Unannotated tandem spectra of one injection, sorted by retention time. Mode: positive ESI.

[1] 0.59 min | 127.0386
#mz,I
127.038,100
84.963,19
102.969,9
109.030,6
109.047,4
97.993,4
107.058,4
110.057,3

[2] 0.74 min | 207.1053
#mz,I
162.056,100
190.050,21
207.106,20
162.032,9
190.025,7
186.139,6
148.043,5
105.031,5
163.061,5
142.993,4
150.027,4
163.020,4
114.054,4
184.077,4
161.000,4
106.039,3
144.048,3
134.059,3

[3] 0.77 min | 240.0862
#mz,I
240.084,100
204.065,42
222.071,39
87.047,15
136.038,14
154.051,13
133.093,11
201.186,8
128.989,8
178.080,8
195.985,8
196.054,8
219.022,7
221.033,7
203.004,7
227.866,7
95.082,7
205.067,6

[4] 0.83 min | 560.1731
#mz,I
202.051,100
220.062,39
381.112,34
122.093,27
203.052,9
346.067,9
83.087,7
221.060,5
119.972,5
383.103,5
512.078,5
140.106,4
382.117,4
197.097,4
416.001,4
100.111,4
387.117,3
301.159,3

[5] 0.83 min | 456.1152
#mz,I
433.098,100
188.988,41
351.029,30
171.961,29
170.977,28
135.937,25
268.940,24
284.913,23
434.098,22
189.971,19
152.963,17
153.947,16
435.093,14
186.948,13
168.936,12
250.934,10
333.006,9
274.024,8

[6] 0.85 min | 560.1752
#mz,I
202.050,100
381.113,32
220.060,32
122.095,19
83.086,9
204.054,6
203.049,5
346.073,5
382.122,5
347.072,5
368.051,4
512.071,4
197.097,4
383.107,4
305.023,3
199.092,3

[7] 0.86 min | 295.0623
#mz,I
295.062,100
272.047,98
290.061,43
254.033,17
189.966,16
274.037,15
231.966,12
202.054,12
167.126,11
229.963,10
293.025,10
153.946,9
162.005,9
249.145,9
283.254,9
81.072,9
155.034,8
215.067,8

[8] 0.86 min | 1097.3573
#mz,I
381.113,100
202.051,95
560.174,75
562.181,22
220.060,21
561.179,20
739.238,19
383.107,17
382.117,13
203.054,9
122.096,9
740.243,8
741.226,6
204.047,5
197.099,5
198.097,5
648.204,5
221.065,4

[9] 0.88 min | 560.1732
#mz,I
202.050,100
122.095,42
220.060,26
381.115,23
203.052,11
83.087,8
140.105,6
197.099,6
347.073,5
123.865,4
395.970,4
270.944,4
346.081,4
211.100,4
171.958,4
429.996,4
512.079,3
337.182,3

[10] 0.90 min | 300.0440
#mz,I
272.048,100
295.061,34
290.058,29
292.053,9
273.056,9
236.026,8
254.030,8
291.060,7
218.013,6
171.960,5
259.040,5
153.948,5
135.938,5
281.253,5
277.045,4
296.064,4
247.730,4
152.068,3

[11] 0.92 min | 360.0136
#mz,I
83.086,100
180.071,16
163.077,14
272.042,12
313.074,11
157.039,9
348.909,9
319.110,8
255.950,8
199.078,8
113.968,8
132.982,8
143.002,7
350.014,7
156.080,7
167.994,7
194.056,7
196.061,7

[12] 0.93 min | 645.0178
#mz,I
645.017,100
123.057,58
311.011,37
152.961,36
351.024,33
640.991,32
499.120,28
643.471,28
513.725,26
588.565,23
189.872,21
265.989,20
616.094,20
297.031,19
510.047,19
378.098,18
443.786,18
532.112,18

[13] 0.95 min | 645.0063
#mz,I
253.930,100
373.874,100
415.013,85
499.476,85
326.999,82
481.997,82
415.121,79
522.982,79
630.928,79
90.112,73
272.043,73
220.021,67
359.240,67
377.226,64
432.447,64
485.113,64
514.829,64
528.400,64

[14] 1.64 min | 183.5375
#mz,I
162.031,100
113.965,36
159.968,31
115.978,23
131.976,21
171.036,21
141.959,18
97.967,15
161.977,14
114.032,10
153.025,10
148.010,10
125.963,8
133.987,8
162.060,8
113.949,7
100.047,7
145.050,7

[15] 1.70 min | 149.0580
#mz,I
149.060,100
105.035,22
105.051,17
114.025,12
136.002,10
130.008,10
122.017,9
130.045,9
119.070,8
102.975,8
126.999,8
99.004,7
130.085,6
88.013,6
131.974,6
104.011,5
88.079,5

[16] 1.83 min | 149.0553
#mz,I
105.036,100
129.053,65
125.039,60
140.958,60
97.023,56
90.979,51
131.933,47
122.015,44
80.996,40
135.001,33

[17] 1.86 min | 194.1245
#mz,I
150.000,100
135.046,95
125.083,71
144.071,58
103.958,55
170.039,53
111.043,42
136.047,42
151.953,40
152.023,40
173.039,38
110.975,36
172.951,36
134.944,31

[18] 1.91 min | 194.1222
#mz,I
135.044,100
158.986,49
98.978,40
150.024,40
187.082,39
118.957,38
184.989,32
180.088,31
165.003,29
110.073,27
167.160,27
155.058,25
84.082,24
84.961,24
136.041,23

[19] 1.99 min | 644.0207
#mz,I
641.011,100
230.904,91
411.179,91
481.224,89
548.768,89
505.918,86
538.397,83
641.071,77
448.046,74
541.684,74
83.018,69
426.954,69
455.172,69
492.317,69
528.974,69
565.858,69
581.997,69
319.997,66

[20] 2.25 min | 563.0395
#mz,I
293.011,100
271.029,23
344.992,12
560.287,11
295.011,11
294.023,9
456.496,9
363.015,9
439.346,9
526.016,8
325.202,8
372.046,7
491.152,7
432.945,7
483.180,7
279.885,7
290.013,7
157.016,6

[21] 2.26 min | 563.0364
#mz,I
293.013,100
294.017,21
295.013,19
311.029,15
292.968,14
271.030,13
271.002,8
427.186,8
290.016,7
451.034,7
524.495,6
293.165,6
310.990,6
552.044,6
337.108,6
165.058,6
325.110,6
182.989,5

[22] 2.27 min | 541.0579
#mz,I
271.030,100
156.011,75
272.030,14
273.038,13
456.096,8
92.051,8
271.950,7
443.768,7
492.945,7
354.851,6
442.983,6
256.238,6
284.003,6
509.380,6
268.091,6
270.975,6
409.407,6
468.562,6

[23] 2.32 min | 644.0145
#mz,I
644.013,100
602.026,12
590.682,11
477.940,11
137.080,10
569.069,9
434.008,8
593.183,8
607.440,8
205.033,8
511.011,8
532.605,8
389.980,7
260.043,7
263.093,7
268.061,7
348.106,7
485.957,7

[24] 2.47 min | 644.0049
#mz,I
644.013,100
372.837,18
532.834,12
641.003,12
560.681,9
407.010,9
466.832,9
432.974,9
505.034,9
638.241,9
214.130,9
260.876,9
320.862,9
332.214,9
412.956,9
512.819,9
528.805,9
623.026,9

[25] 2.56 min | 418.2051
#mz,I
253.152,100
236.128,80
123.044,63
418.203,41
237.130,21
254.160,18
165.056,14
265.064,5
202.021,5
116.066,5
377.186,5
286.708,4
189.003,4
235.144,4
401.171,4
126.020,4
141.078,4
318.967,4

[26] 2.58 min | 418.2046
#mz,I
236.127,100
253.155,95
418.204,80
123.044,29
253.104,22
165.055,19
237.126,17
233.082,16
386.434,15
197.032,13
254.169,13
255.178,13
208.927,12
230.079,11
347.124,11
266.049,11
124.047,10
255.101,10

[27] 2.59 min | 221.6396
#mz,I
107.050,100
206.118,51
219.026,9
121.066,8
180.958,7
205.082,6
210.029,6
89.051,5
90.975,4
122.069,4
100.074,4
136.116,4
84.080,4
105.044,4
170.963,4
165.095,3

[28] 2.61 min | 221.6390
#mz,I
107.049,100
206.117,33
149.062,8
108.052,7
121.058,6
207.117,5
100.076,3

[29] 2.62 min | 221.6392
#mz,I
107.049,100
206.118,24
100.073,7
108.053,6
121.064,5
135.068,4
84.955,3
136.929,3
150.062,3
212.025,3

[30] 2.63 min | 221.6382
#mz,I
107.049,100
206.120,9
124.056,7
158.081,7
183.958,6
190.065,6
198.945,6
203.057,6
100.078,5
181.989,5
116.055,5
145.051,4
149.064,4
121.066,4
174.087,4
207.117,4
204.143,4
103.054,4

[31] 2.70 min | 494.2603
#mz,I
494.263,100
337.102,13
352.966,6
120.085,6
330.781,6
316.136,6
238.903,6
335.979,6
348.210,6
257.034,5
359.972,5
381.212,5
241.002,5
325.028,5
391.095,5
402.158,5
471.000,5
382.011,5

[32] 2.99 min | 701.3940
#mz,I
701.393,100
644.005,40
407.065,13
688.469,12
622.021,11
451.103,10
548.982,9
551.620,9
570.935,9
611.102,9
201.018,8
290.006,8
622.577,8
384.052,7
493.653,7
497.034,7
553.704,7
632.795,7

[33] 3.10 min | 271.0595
#mz,I
271.058,100
121.027,9
98.979,8
227.161,8
239.139,8
248.013,8
225.052,8
229.093,8
247.222,7
265.927,7
238.091,7
243.066,7
105.058,7
219.132,6
172.130,6
126.088,5
266.898,5
169.063,5

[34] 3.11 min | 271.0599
#mz,I
271.059,100
147.001,11
111.119,10
84.963,9
137.017,9
219.014,9
86.098,8
223.212,8
128.070,7
191.969,7
198.111,7
266.948,7
263.093,7
115.054,7
203.116,7
269.190,7
125.027,7
168.994,7

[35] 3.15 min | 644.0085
#mz,I
644.008,100
431.454,16
513.372,15
622.050,15
345.034,14
443.731,13
245.897,12
375.996,11
423.246,11
386.411,10
391.079,9
432.183,9
579.960,9
596.168,9
531.044,8
592.518,8
601.205,8
602.147,8

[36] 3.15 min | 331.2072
#mz,I
331.207,100
149.062,24
232.176,10
149.035,10
86.096,9
150.067,9
196.042,9
292.998,9
225.030,8
161.137,8
320.683,8
157.132,8
228.031,7
258.079,7
241.012,7
298.945,7
233.083,6
243.044,6

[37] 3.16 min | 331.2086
#mz,I
331.207,100
329.197,30
149.062,28
150.063,7
165.059,7
248.994,7
321.910,7
105.039,7
157.134,6
171.158,6
326.180,6
308.068,5
252.141,5
281.082,5
255.053,5
258.069,4
200.091,4
258.039,4

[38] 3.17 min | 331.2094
#mz,I
331.211,100
329.191,18
149.061,13
277.925,3
322.973,2
215.143,2
126.969,2
272.843,2
149.022,2
159.110,2
238.000,2
257.004,2
268.083,2
86.095,2
210.005,2
221.025,2
229.041,2
327.088,2

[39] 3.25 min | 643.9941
#mz,I
641.009,100
330.186,97
162.061,87
435.117,87
181.046,84
367.066,82
337.126,79
442.066,79
294.989,74
513.054,74
597.981,74
615.215,74
267.016,68
528.288,68
536.281,68
617.254,68
261.045,66
264.078,66

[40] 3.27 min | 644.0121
#mz,I
644.008,100
201.164,11
361.105,10
552.702,10
206.123,9
586.046,9
599.804,9
437.906,9
541.884,9
198.119,9
277.056,9
549.309,9
524.961,8
207.068,8
125.992,8
260.077,8
291.066,8
324.090,8

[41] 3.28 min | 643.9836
#mz,I
502.330,100
311.874,90
398.953,85
580.980,85
357.421,76
542.979,76
178.084,73
362.986,73
485.434,73
149.060,68
240.033,68
523.508,68
602.001,68
405.130,63
597.962,63
619.798,63
335.081,61
377.115,61

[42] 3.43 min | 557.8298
#mz,I
89.063,100
504.954,90
349.041,72
324.025,69
549.315,69
133.084,66
549.818,60
546.847,59
555.196,57
180.949,55
362.735,53
448.789,52
493.886,50
333.096,48
533.085,48
284.026,47
338.953,45
433.490,45

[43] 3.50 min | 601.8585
#mz,I
601.865,100
386.213,61
523.043,56
279.037,50
388.968,50
376.229,49
491.947,49
495.869,45
322.838,44
599.867,44
500.533,42
527.139,42
144.075,39
323.137,39
500.327,39
511.414,39
89.060,38
242.046,36

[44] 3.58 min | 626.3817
#mz,I
623.029,100
624.033,26
622.033,12
541.006,10
559.020,6
478.997,6
622.963,5
539.994,5
247.935,4
267.944,4
212.914,4
248.909,3
393.973,3
241.927,3
288.926,3

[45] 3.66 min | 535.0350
#mz,I
535.036,100
302.988,64
348.976,38
188.074,32
303.985,19
183.951,15
347.964,14
349.983,11
278.990,9
201.965,9
209.989,8
301.997,8
533.039,8
288.929,7
322.134,7
490.803,6
442.314,6
486.490,6

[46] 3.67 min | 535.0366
#mz,I
535.036,100
302.990,37
293.957,25
188.075,23
348.974,17
200.952,11
452.398,10
183.104,9
503.018,9
332.933,8
466.147,8
191.977,8
303.989,8
142.070,7
177.029,7
293.026,7
439.156,7
208.889,7

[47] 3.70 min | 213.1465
#mz,I
213.146,100
143.996,18
147.990,10
190.005,7
198.125,7
168.967,6
85.062,6
109.100,5
177.014,4
149.828,4
121.062,4

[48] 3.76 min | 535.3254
#mz,I
133.085,100
89.061,80
155.100,37
177.113,31
124.082,19
309.174,18
199.125,13
401.380,12
357.870,11
183.003,11
265.021,11
506.660,11
102.070,10
475.185,10
493.941,10
370.882,10
154.937,9
535.332,9

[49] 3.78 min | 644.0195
#mz,I
644.011,100
446.243,13
622.030,13
559.964,11
500.205,11
397.464,11
268.939,9
560.896,8
202.069,8
468.040,8
539.272,8
323.391,7
357.055,7
452.917,7
468.943,7
455.175,7
464.175,7
474.880,7

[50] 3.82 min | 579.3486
#mz,I
133.086,100
89.060,88
177.114,71
155.101,37
199.126,29
188.104,22
243.154,22
221.135,17
80.056,16
166.090,14
571.007,13
388.951,13
438.423,12
285.841,12
454.208,12
276.161,11
224.952,11
265.131,11

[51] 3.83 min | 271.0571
#mz,I
271.060,100
243.063,11
147.088,8
213.083,7
137.054,7
121.078,6
153.021,6
157.019,6
188.094,6
164.986,6
204.883,6
161.066,6
187.038,6
219.951,6
198.018,5
221.071,5
221.122,5
223.116,5

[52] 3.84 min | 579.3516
#mz,I
177.113,100
221.138,54
155.099,53
133.086,51
89.062,39
80.056,27
199.121,23
124.081,18
120.078,12
191.787,11
551.311,11
576.293,10
107.055,10
191.774,9
219.134,9
400.757,9
111.073,9
334.939,9

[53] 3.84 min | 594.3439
#mz,I
343.167,100
591.320,51
344.168,29
592.320,22
177.112,8
89.060,7
466.232,5
467.238,5
345.169,5
155.101,4
469.239,4
283.143,4
164.072,4
270.130,4
591.065,3

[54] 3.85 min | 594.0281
#mz,I
591.316,100
343.165,100
592.320,42
344.169,34
133.087,15
89.059,11
177.116,7
467.240,7
124.080,6
164.072,6
466.232,6
155.100,6
345.172,6
221.141,5
87.045,5
269.130,4
243.149,3
102.066,3

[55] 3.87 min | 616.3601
#mz,I
267.941,100
243.940,90
540.002,86
89.061,83
245.938,80
247.932,77
266.930,55
455.991,55
248.922,53
287.948,48
558.015,48
204.971,47
269.938,46
413.964,45
133.088,43
177.113,43
353.117,43
331.953,42

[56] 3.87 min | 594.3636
#mz,I
343.164,100
591.321,48
344.168,34
592.322,33
467.239,10
466.236,9
89.060,8
211.125,6
225.139,5
345.170,5
164.071,5
221.140,5
283.142,5
177.110,4
549.867,4
358.985,4
587.069,4
565.133,3

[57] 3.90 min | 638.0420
#mz,I
133.086,100
89.061,92
177.114,45
221.135,32
199.124,26
188.104,19
144.078,17
146.095,17
301.163,17
180.105,16
277.163,16
553.761,16
636.333,16
117.090,15
567.920,15
313.853,14
255.151,13
210.059,13

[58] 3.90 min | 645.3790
#mz,I
133.086,100
124.083,57
155.097,48
177.116,41
309.206,36
166.082,34
526.336,33
576.474,33
220.895,32
87.041,30
102.069,29
643.356,29
470.984,28
593.963,28
638.023,28
164.104,27
629.016,27
272.831,26

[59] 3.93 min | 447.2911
#mz,I
447.292,100
376.878,2
445.180,2
414.698,2
216.100,2
390.077,2
266.178,2
202.063,2
264.997,2
343.020,2
364.864,2
403.006,2
444.270,2
445.372,2
136.993,2
431.368,2
134.036,2
221.101,2

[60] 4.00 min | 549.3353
#mz,I
89.061,100
133.086,79
177.111,51
80.056,49
124.081,30
166.089,27
188.099,22
117.095,20
323.201,16
232.130,16
437.238,13
146.093,12
167.081,12
131.067,12
525.535,12
289.976,12
420.077,12
353.216,11

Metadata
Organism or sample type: Homo sapiens
Acquired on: impact
This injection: extract: ethanol-water (9:1); clinical group: healthy; method: C18 reverse phase, ESI positive, Maxis Impact HD; material: feces; time: day 18
Project: Malawi Legume Study
